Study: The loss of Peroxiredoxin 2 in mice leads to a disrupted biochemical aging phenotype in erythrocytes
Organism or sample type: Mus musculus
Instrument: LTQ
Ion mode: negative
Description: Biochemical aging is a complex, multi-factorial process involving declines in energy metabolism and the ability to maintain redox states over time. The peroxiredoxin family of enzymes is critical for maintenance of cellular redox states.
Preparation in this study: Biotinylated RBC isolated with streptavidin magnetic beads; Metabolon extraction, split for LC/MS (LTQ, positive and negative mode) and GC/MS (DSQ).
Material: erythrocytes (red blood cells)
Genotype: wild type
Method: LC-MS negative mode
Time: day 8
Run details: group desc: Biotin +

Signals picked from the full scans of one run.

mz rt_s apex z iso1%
464.2 39 1.6e4 - -
195.8 39 6.1e4 1 17
193.7 39 4.8e4 - -
460.5 39 3.3e4 - -
197.9 39 2.6e4 - -
517.1 39 2.5e4 - -
464.6 39 1.8e4 - -
329.1 39 1.7e4 - -
462.6 39 3.0e4 1 47
291.1 39 2.7e4 - -
99.2 40 1.6e5 1 6
506.1 40 5.2e4 - -
612.2 40 5.2e4 1 47
201.0 40 1.6e4 - -
633.2 40 1.1e5 1 29
119.1 40 1.0e5 - -
125.1 40 7.0e4 - -
528.1 40 2.8e4 - -
127.1 40 2.6e4 1 16
252.5 40 1.8e4 - -
155.0 40 1.7e4 - -
137.1 40 1.6e4 - -
305.2 41 9.3e4 1 25
250.8 41 8.2e4 - -
312.8 41 3.2e4 - -
440.4 41 2.9e4 - -
655.2 41 2.8e4 - -
408.5 41 2.5e4 - -
600.0 41 2.5e4 - -
449.8 41 2.3e4 - -
615.7 41 2.2e4 - -
412.6 41 2.1e4 - -
558.5 41 2.0e4 - -
221.0 41 2.0e4 - -
414.7 41 1.9e4 - -
542.2 41 1.8e4 - -
677.3 41 1.8e4 - -
523.8 41 1.7e4 - -
145.0 41 5.0e5 - -
228.8 41 2.0e5 - -
244.8 41 1.9e5 - -
350.6 41 9.9e4 1 12
344.6 41 9.2e4 - -
328.6 41 8.0e4 1 18
266.8 41 7.4e4 - -
129.1 41 7.3e4 - -
366.7 41 6.3e4 - -
301.7 41 5.6e4 - -
334.6 41 5.5e4 - -
434.5 41 5.1e4 - -
212.9 41 4.9e4 1 20
388.6 41 4.9e4 - -
488.6 41 4.1e4 1 20
426.1 41 3.7e4 1 46
466.6 41 3.6e4 - -
412.1 41 3.6e4 - -
532.8 41 3.3e4 - -
626.2 41 3.2e4 1 55
282.9 41 3.1e4 - -
468.7 41 3.1e4 - -
472.7 41 3.0e4 - -
472.0 41 2.8e4 - -
656.2 41 2.7e4 - -
650.2 41 2.6e4 - -
382.7 41 2.5e4 - -
569.8 41 2.5e4 - -
574.5 41 2.4e4 - -
614.4 41 2.4e4 - -
416.9 41 2.3e4 - -
617.8 41 2.3e4 - -
596.6 41 2.3e4 - -
497.8 41 2.2e4 - -
669.2 41 2.2e4 - -
418.5 41 2.1e4 - -
620.0 41 2.0e4 - -
602.7 41 2.0e4 - -
492.4 41 2.0e4 - -
478.7 41 2.0e4 - -
511.5 41 1.9e4 - -
495.8 41 1.9e4 - -
513.4 41 1.9e4 - -
671.3 41 1.9e4 - -
573.4 41 1.8e4 - -
360.6 41 1.8e4 - -
482.7 41 1.8e4 - -
625.2 41 1.8e4 - -
520.7 41 1.7e4 - -
312.1 41 1.7e4 - -
660.6 41 1.7e4 - -
587.2 41 1.7e4 - -
571.8 41 1.6e4 - -
505.5 41 1.6e4 - -
547.3 41 1.6e4 - -
288.9 41 1.5e4 - -
623.3 41 1.5e4 - -
431.9 41 1.5e4 - -
518.8 41 1.5e4 - -
150.9 42 4.3e5 1 5
135.0 42 1.5e5 1 11
179.1 42 6.5e4 - -
260.8 42 5.8e4 - -
173.0 42 5.5e4 - -
518.2 42 2.7e4 - -
657.3 42 2.6e4 1 56
597.9 42 2.6e4 1 54
189.0 42 2.5e4 - -
448.7 42 2.5e4 - -
465.9 42 2.4e4 - -
642.5 42 2.4e4 1 41
665.0 42 2.3e4 - -
500.8 42 2.3e4 - -
491.6 42 2.2e4 - -
581.8 42 2.2e4 - -
272.9 42 2.2e4 - -
638.5 42 2.2e4 - -
346.7 42 2.1e4 - -
328.1 42 2.0e4 - -
749.4 42 2.0e4 - -
666.2 42 1.9e4 - -
571.0 42 1.9e4 - -
575.8 42 1.9e4 - -
616.6 42 1.9e4 - -
442.6 42 1.9e4 - -
122.2 42 1.9e4 - -
508.6 42 1.9e4 - -
607.0 42 1.8e4 - -
563.7 42 1.7e4 - -
566.2 42 1.7e4 - -
459.6 42 1.7e4 - -
718.2 42 1.7e4 - -
684.3 42 1.7e4 - -
484.8 42 1.7e4 - -
413.9 42 1.7e4 - -
256.9 42 1.7e4 - -
628.3 42 1.6e4 - -
485.6 42 1.6e4 - -
473.9 42 1.6e4 - -
682.2 42 1.6e4 - -
675.6 42 1.6e4 - -
106.4 42 3.7e4 - -
556.0 42 3.5e4 - -
475.6 42 3.2e4 - -
385.7 42 2.8e4 - -
724.1 42 2.4e4 - -
678.1 42 2.3e4 - -
621.1 42 2.3e4 - -
515.9 42 2.3e4 - -
434.0 42 2.2e4 - -
694.9 42 2.2e4 1 57
585.4 42 2.2e4 - -
516.9 42 2.1e4 - -
618.5 42 2.1e4 - -
733.5 42 2.0e4 - -
559.5 42 2.0e4 - -
782.4 42 2.0e4 - -
699.7 42 2.0e4 - -
721.0 42 2.0e4 - -
680.0 42 1.9e4 - -
553.4 42 1.9e4 - -
687.5 42 1.9e4 - -
490.5 42 1.9e4 - -
588.6 42 1.9e4 - -
659.4 42 1.9e4 - -
664.0 42 1.8e4 - -
751.8 42 1.8e4 1 75
596.1 42 1.8e4 - -
577.8 42 1.8e4 - -
507.3 42 1.8e4 - -
597.0 42 1.8e4 - -
753.7 42 1.8e4 - -
709.3 42 1.7e4 - -
470.9 42 1.7e4 - -
759.4 42 1.7e4 1 53
652.6 42 1.7e4 - -
698.5 42 1.7e4 - -
298.0 42 1.7e4 - -
717.1 42 1.7e4 - -
580.8 42 1.6e4 - -
766.1 42 1.6e4 - -
704.8 42 1.6e4 - -
427.9 42 1.6e4 - -
529.7 42 1.6e4 - -
313.8 42 1.5e4 - -
591.0 42 1.5e4 - -
590.0 42 1.5e4 - -
147.1 42 1.5e4 - -
675.9 42 1.5e4 - -
185.2 42 2.5e5 - -
270.0 42 2.0e5 - -
373.0 42 1.4e5 1 15
222.1 42 6.2e4 1 22
269.1 42 6.2e4 - -
276.1 42 5.8e4 1 18
353.8 42 5.2e4 - -
578.8 42 4.5e4 1 48
369.8 42 4.4e4 1 39
254.1 42 4.1e4 - -
371.9 42 3.6e4 - -
391.8 42 3.4e4 - -
184.2 42 3.4e4 - -
229.9 42 3.3e4 - -
124.1 42 3.1e4 - -
432.9 42 3.0e4 - -
284.9 42 2.7e4 - -
742.1 42 2.6e4 1 58
593.6 42 2.5e4 - -
591.6 42 2.4e4 1 45
540.8 42 2.4e4 - -
692.7 42 2.3e4 1 66
610.5 42 2.2e4 - -
647.4 42 2.2e4 1 62
183.2 42 2.1e4 - -
755.9 42 2.1e4 - -
756.7 42 2.0e4 1 63
576.7 42 2.0e4 - -
429.7 42 2.0e4 - -
712.9 42 2.0e4 - -
800.6 42 1.9e4 1 60
789.4 42 1.9e4 - -
562.6 42 1.8e4 - -
711.9 42 1.8e4 - -
246.9 42 1.8e4 - -
605.2 42 1.8e4 - -
820.5 42 1.8e4 - -
689.9 42 1.7e4 - -
878.9 42 1.7e4 - -
908.9 42 1.7e4 1 62
323.8 42 1.7e4 - -
683.2 42 1.7e4 - -
455.6 42 1.7e4 - -
818.3 42 1.6e4 - -
352.7 42 1.5e4 - -
694.4 42 1.5e4 - -
826.2 42 1.5e4 - -
868.0 42 1.5e4 - -
186.1 43 1.3e6 1 8
232.1 43 2.8e5 1 14
411.0 43 7.3e4 - -
395.1 43 6.7e4 - -
231.1 43 5.3e4 - -
252.0 43 4.1e4 1 29
453.6 43 4.1e4 1 28
219.1 43 3.0e4 - -
639.5 43 2.7e4 - -
584.7 43 2.6e4 - -
678.6 43 2.5e4 - -
681.1 43 2.4e4 - -
537.7 43 2.2e4 - -
452.7 43 2.2e4 - -
413.1 43 2.2e4 - -
558.9 43 2.2e4 - -
375.8 43 2.1e4 - -
740.2 43 2.1e4 - -
437.7 43 2.0e4 1 41
828.6 43 2.0e4 - -
368.9 43 2.0e4 - -
911.3 43 1.9e4 - -
307.1 43 1.9e4 - -
474.7 43 1.8e4 - -
737.3 43 1.8e4 1 64
629.5 43 1.7e4 - -
583.6 43 1.7e4 - -
841.2 43 1.6e4 - -
397.7 43 1.6e4 - -
795.1 43 1.6e4 - -
819.6 43 1.6e4 - -
564.6 43 1.6e4 - -
167.2 43 1.5e4 - -
285.9 43 1.1e5 1 17
307.8 43 4.4e4 1 24
291.9 43 4.0e4 - -
456.8 43 3.3e4 - -
494.8 43 3.0e4 - -
224.0 43 3.0e4 - -
594.9 43 2.9e4 - -
713.8 43 2.5e4 - -
468.0 43 2.2e4 - -
661.3 43 2.2e4 - -
649.0 43 2.0e4 - -
507.9 43 1.9e4 - -
739.7 43 1.9e4 - -
607.8 43 1.9e4 - -
640.4 43 1.8e4 - -
813.3 43 1.8e4 - -
407.8 43 1.8e4 - -
331.8 43 1.8e4 - -
245.9 43 1.7e4 - -
725.7 43 1.7e4 - -
881.9 43 1.6e4 - -
740.7 43 1.5e4 - -
469.7 44 4.2e4 - -
268.0 44 3.9e4 - -
271.0 44 2.1e4 - -
657.8 44 2.0e4 - -
225.9 44 1.7e4 - -
161.0 44 2.1e5 1 4
306.1 45 6.8e4 - -
154.1 45 2.0e4 - -
328.2 45 1.9e4 - -
130.1 46 1.6e4 - -
355.1 47 5.0e4 1 15
346.1 47 3.2e4 1 15
228.0 49 6.6e4 - -
150.3 49 1.6e4 - -
113.1 50 2.8e4 - -
288.1 53 2.4e4 1 14
127.1 60 1.9e4 1 12
151.1 67 3.7e5 1 7
196.8 67 2.4e4 1 15
302.9 67 1.5e4 1 26
455.0 71 3.5e4 1 18
135.1 73 2.4e4 - -
168.0 77 8.1e4 1 12
661.9 79 7.5e5 1 23
222.9 83 1.6e4 - -
107.0 84 1.5e5 - -
218.1 84 2.9e4 - -
105.2 84 2.4e4 - -
133.2 85 8.9e5 1 7
178.9 85 4.0e4 1 18
194.8 85 2.4e4 1 14
224.1 86 2.0e4 1 20
138.1 91 5.3e4 1 13
121.1 98 5.0e4 - -
435.0 107 6.6e4 1 24
193.1 110 1.8e4 - -
435.0 113 4.1e4 1 25
240.1 113 3.6e4 1 19
172.1 114 6.5e5 1 9
233.7 114 2.1e4 1 12
345.0 114 2.0e4 1 20
122.4 114 1.9e4 - -
218.0 114 2.1e4 1 24
171.3 115 4.1e4 - -
417.0 128 2.5e5 1 31
253.9 128 1.1e5 - -
208.2 129 1.7e6 1 13
416.2 129 6.0e4 - -
625.8 129 3.7e4 1 49
253.2 129 1.9e4 - -
359.1 132 2.3e4 1 18
122.9 159 8.6e4 - -
171.1 165 1.7e4 - -
213.0 171 6.5e4 - -
274.9 171 4.2e4 1 5
198.1 174 2.8e6 1 9
200.1 174 8.3e5 1 10
396.8 174 1.9e5 1 29
398.8 174 1.0e5 1 22
243.8 174 7.4e4 1 16
259.7 174 6.3e4 1 11
261.7 174 2.2e4 1 18
261.0 174 1.9e4 - -
396.2 174 2.1e4 - -
419.1 174 1.6e4 1 30
226.1 185 2.0e4 - -
242.0 188 4.4e5 1 13
244.0 188 4.2e5 1 11
486.7 188 4.2e4 1 34
484.6 188 2.6e4 - -
488.7 188 1.9e4 1 18
106.5 209 2.4e4 - -
143.1 219 3.8e4 - -
281.2 229 3.9e4 1 19
150.1 237 1.8e4 - -
242.3 238 1.5e4 - -
158.3 242 5.0e6 1 8
204.1 242 6.8e4 1 12
157.4 243 4.8e5 - -
156.5 243 8.5e4 - -
314.8 243 1.7e4 - -
106.5 243 3.0e4 - -
143.2 246 6.6e4 1 18
253.1 256 1.7e4 - -
106.4 260 3.0e4 - -
229.0 263 2.7e4 - -
457.2 272 1.6e4 1 29
211.1 273 2.6e4 - -
157.2 276 1.3e5 - -
293.1 279 1.8e5 1 20
243.2 281 3.2e5 1 15
305.2 284 4.3e4 1 19
145.0 288 5.2e4 - -
424.8 288 8.8e4 1 11
362.9 288 3.9e4 - -
311.1 289 3.7e4 1 23
313.1 291 2.9e4 1 23
190.3 296 6.8e6 1 10
189.5 296 1.7e6 - -
188.5 296 2.0e5 - -
236.1 296 6.7e4 1 12
381.1 296 4.2e4 1 15
106.4 296 3.0e4 - -
187.3 296 2.0e4 - -
380.1 296 1.8e4 - -
257.3 296 2.3e4 1 18
171.2 297 7.6e4 - -
297.2 297 2.0e4 - -
311.1 298 1.6e4 - -
106.3 300 3.3e4 - -
